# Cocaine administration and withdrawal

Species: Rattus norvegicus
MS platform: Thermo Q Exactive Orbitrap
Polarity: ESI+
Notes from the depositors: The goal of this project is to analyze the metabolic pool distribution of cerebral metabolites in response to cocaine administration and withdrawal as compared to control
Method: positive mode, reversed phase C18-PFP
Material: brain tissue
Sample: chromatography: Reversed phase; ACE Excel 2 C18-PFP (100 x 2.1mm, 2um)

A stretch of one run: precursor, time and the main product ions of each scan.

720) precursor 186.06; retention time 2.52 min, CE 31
110.18:61%
111.08:24%
123.15:9%
126.08:10%
139.11:9%
140.16:14%
142.99:5%
151.10:5%
157.10:6%
158.13:9%
167.08:33%
168.09:41%
169.05:100%
169.95:16%

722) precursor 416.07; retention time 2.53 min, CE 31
343.07:5%
399.01:100%

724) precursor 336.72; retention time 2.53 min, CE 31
132.12:5%
264.08:5%
266.11:7%
277.49:4%
278.11:21%
290.21:15%
291.21:7%
292.25:8%
293.27:8%
294.15:8%
295.17:100%
304.27:6%
305.24:4%
306.51:4%
308.24:10%
309.16:26%
310.18:14%
317.38:5%
318.29:10%
319.20:30%
320.21:11%

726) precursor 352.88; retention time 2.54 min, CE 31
122.14:5%
123.14:12%
162.02:13%
169.21:5%
185.17:7%
202.01:22%
203.98:6%
207.03:4%
212.09:8%
213.00:7%
213.99:56%
215.02:44%
216.09:50%
217.13:10%
221.19:4%
231.89:9%
233.13:7%
234.07:12%
235.06:7%
282.16:4%
294.05:56%
295.17:9%
310.21:10%
311.13:100%
312.20:16%
324.44:5%
325.12:13%
331.63:4%
333.17:10%
334.07:13%
335.31:32%
336.22:5%
344.29:5%

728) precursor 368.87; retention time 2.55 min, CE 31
110.09:14%
185.07:100%
190.12:5%
231.07:6%
232.21:4%
281.14:14%
286.10:4%
292.95:4%
295.11:9%
297.17:21%
298.29:4%
308.37:7%
312.11:5%
322.28:11%
323.36:8%
324.17:25%
325.12:7%
325.79:6%
336.89:7%
337.98:40%
339.17:50%
340.31:15%
341.20:8%
342.12:5%
350.04:7%
351.13:13%
352.34:22%
353.22:5%
360.01:27%
361.11:34%

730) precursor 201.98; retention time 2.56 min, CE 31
76.15:10%
85.21:11%
102.12:7%
111.10:10%
113.18:5%
125.08:4%
127.16:13%
128.97:42%
133.14:4%
142.19:34%
143.18:25%
144.15:6%
145.11:15%
146.27:7%
153.26:5%
154.37:8%
155.21:24%
156.12:47%
157.03:17%
159.08:100%
160.12:24%
169.11:12%
173.11:15%
174.15:12%
175.17:8%
179.27:4%
182.16:5%
183.07:51%
184.05:100%
185.07:44%
202.19:5%

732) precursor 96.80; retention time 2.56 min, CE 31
55.02:46%
57.28:8%
69.14:100%
79.01:67%
80.35:9%

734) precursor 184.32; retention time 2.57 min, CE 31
109.23:7%
110.10:100%
166.45:4%
167.08:28%

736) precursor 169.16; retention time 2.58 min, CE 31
150.19:19%
151.13:100%

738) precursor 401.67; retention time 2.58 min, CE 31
203.56:11%
217.19:9%
286.03:9%
293.22:9%
314.90:7%
315.76:8%
320.21:7%
327.29:8%
330.15:19%
331.23:12%
338.65:10%
341.08:13%
342.36:16%
343.34:16%
345.38:10%
346.18:8%
355.21:13%
356.17:33%
357.24:46%
358.24:41%
359.21:14%
360.22:70%
369.03:8%
370.08:13%
371.77:8%
372.91:28%
373.84:22%
383.12:31%
383.97:55%
385.14:100%
385.96:38%
390.08:19%
391.75:22%
392.70:17%
393.58:14%
399.21:8%

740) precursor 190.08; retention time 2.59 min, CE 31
144.17:8%
171.99:100%
173.00:10%
190.05:25%

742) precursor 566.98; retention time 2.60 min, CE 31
177.09:7%
205.07:7%
333.17:5%
511.54:100%
515.84:17%
557.99:10%

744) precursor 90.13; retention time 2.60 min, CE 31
61.45:73%
62.07:48%
72.06:100%
90.05:4%

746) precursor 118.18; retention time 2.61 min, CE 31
72.26:100%

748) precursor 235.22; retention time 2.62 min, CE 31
86.13:100%

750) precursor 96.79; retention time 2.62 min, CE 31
55.18:42%
57.39:5%
67.04:10%
69.11:100%
79.08:98%
97.16:8%

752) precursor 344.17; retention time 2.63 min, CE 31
327.17:100%

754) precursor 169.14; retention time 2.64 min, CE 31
150.20:28%
151.10:100%

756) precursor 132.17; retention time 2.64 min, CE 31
86.12:100%

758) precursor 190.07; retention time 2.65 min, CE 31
144.09:8%
171.99:100%
173.03:9%
190.03:25%

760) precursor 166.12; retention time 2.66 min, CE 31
120.09:100%
123.18:8%
133.09:11%
134.05:6%
135.04:6%
137.12:5%
138.10:29%
147.13:5%
148.31:12%
149.07:34%

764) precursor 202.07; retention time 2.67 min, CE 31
154.05:5%
155.12:30%
156.04:100%
157.08:5%
185.02:9%

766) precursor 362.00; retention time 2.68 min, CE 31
344.14:100%

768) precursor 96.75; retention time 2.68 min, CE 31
69.07:100%

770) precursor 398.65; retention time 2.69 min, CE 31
152.95:14%
156.16:11%
180.16:21%
182.90:8%
188.38:8%
200.03:20%
245.95:26%
248.98:8%
264.13:9%
268.41:22%
269.06:10%
274.13:16%
280.58:17%
284.84:18%
307.11:8%
308.29:15%
309.42:37%
314.07:22%
326.41:14%
327.74:19%
329.34:15%
334.21:10%
335.42:16%
352.06:46%
354.15:90%
355.38:17%
362.41:9%
366.36:15%
370.34:32%
372.25:49%
379.09:34%
380.14:100%
381.27:16%
382.13:18%
389.41:8%
391.30:14%

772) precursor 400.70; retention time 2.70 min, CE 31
154.10:12%
156.05:9%
200.08:100%
201.24:10%
202.05:86%

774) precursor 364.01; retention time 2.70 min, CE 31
345.11:53%
346.09:100%

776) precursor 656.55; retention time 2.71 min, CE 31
563.15:4%
591.12:5%
595.64:22%
623.26:6%
630.37:4%
638.74:5%
643.73:6%
644.82:100%
647.52:10%

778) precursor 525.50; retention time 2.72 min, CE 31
217.15:13%
245.03:29%
341.27:4%
359.11:5%
416.20:6%
427.44:11%
476.56:7%
483.89:100%
502.28:8%
511.19:37%
511.89:40%
514.85:26%
515.64:16%
516.29:7%

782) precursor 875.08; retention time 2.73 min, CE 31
416.21:8%
518.19:8%
546.11:8%
551.71:8%
563.18:8%
606.45:7%
656.19:10%
664.09:35%
673.32:9%
674.24:13%
691.23:11%
705.29:6%
720.75:18%
755.58:6%
782.04:7%
787.60:7%
789.18:12%
793.53:40%
816.90:13%
817.65:16%
823.15:100%
824.13:14%
826.14:13%
829.49:11%
830.40:22%
831.19:16%
836.09:15%
836.75:35%
840.11:7%
848.62:9%
853.35:20%
854.03:8%
856.92:7%
857.76:8%
862.96:66%
863.77:29%

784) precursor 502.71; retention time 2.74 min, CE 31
177.09:29%
205.03:31%
333.09:15%
447.38:100%
448.32:5%
451.82:87%
483.83:8%
494.04:5%

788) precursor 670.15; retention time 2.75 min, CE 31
205.14:6%
333.11:5%
535.99:7%
559.20:22%
589.97:12%
590.72:7%
592.66:9%
596.18:100%
597.17:8%
601.88:14%
624.17:6%
624.81:6%
636.57:5%
651.26:7%
652.33:7%
654.76:8%
656.32:9%
658.18:14%
658.97:11%
660.73:11%

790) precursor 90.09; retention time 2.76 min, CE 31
58.11:4%
60.26:7%
61.43:57%
62.11:76%
72.04:100%

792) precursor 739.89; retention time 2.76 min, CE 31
235.20:16%
263.04:14%
449.20:5%
578.24:5%
644.83:100%
664.08:17%
665.32:4%
669.82:18%
670.44:7%
674.23:82%
675.22:9%
681.67:34%
682.44:8%
687.19:20%
688.18:4%
692.07:7%
699.05:8%
705.21:5%
720.89:5%
726.67:4%
728.76:5%

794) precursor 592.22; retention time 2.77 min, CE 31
235.17:40%
236.16:4%
263.07:43%
264.17:7%
333.28:4%
382.12:6%
426.09:13%
430.98:5%
434.80:15%
439.90:5%
448.70:20%
449.40:7%
483.84:100%
503.64:8%
504.39:12%
511.36:29%
512.34:16%
513.30:9%
515.63:8%
539.58:8%
543.72:5%
552.89:14%
556.13:7%
559.00:6%
559.91:9%
562.91:5%
566.73:21%
569.08:16%
569.85:6%
576.25:5%
577.08:6%
578.18:9%
579.25:8%
580.59:6%
581.30:9%

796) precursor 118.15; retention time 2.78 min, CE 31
72.12:100%

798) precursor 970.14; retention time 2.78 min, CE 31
893.29:8%
896.91:18%
897.66:8%
902.73:11%
913.05:9%
915.01:8%
916.18:13%
917.37:10%
920.36:19%
921.40:9%
922.75:16%
924.08:12%
925.71:29%
926.37:24%
929.25:16%
929.86:47%
930.70:10%
931.99:8%
934.89:8%
936.49:21%
937.35:17%
938.34:14%
939.23:8%
940.17:35%
940.90:32%
943.32:8%
944.06:100%
945.37:14%
947.52:35%
950.96:9%
953.90:12%
954.73:13%
955.73:14%
957.70:27%
958.87:13%
959.59:27%

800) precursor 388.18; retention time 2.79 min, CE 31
371.20:100%

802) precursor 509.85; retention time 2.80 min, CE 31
177.10:25%
205.02:26%
333.09:13%
449.40:10%
454.43:100%
458.77:69%
493.26:5%
501.06:8%

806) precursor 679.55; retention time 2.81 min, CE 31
205.12:5%
333.06:8%
437.38:4%
550.20:13%
562.59:5%
568.69:25%
599.55:15%
600.31:4%
605.11:21%
605.73:100%
606.77:8%
611.26:11%
633.53:9%
634.25:4%
667.82:22%
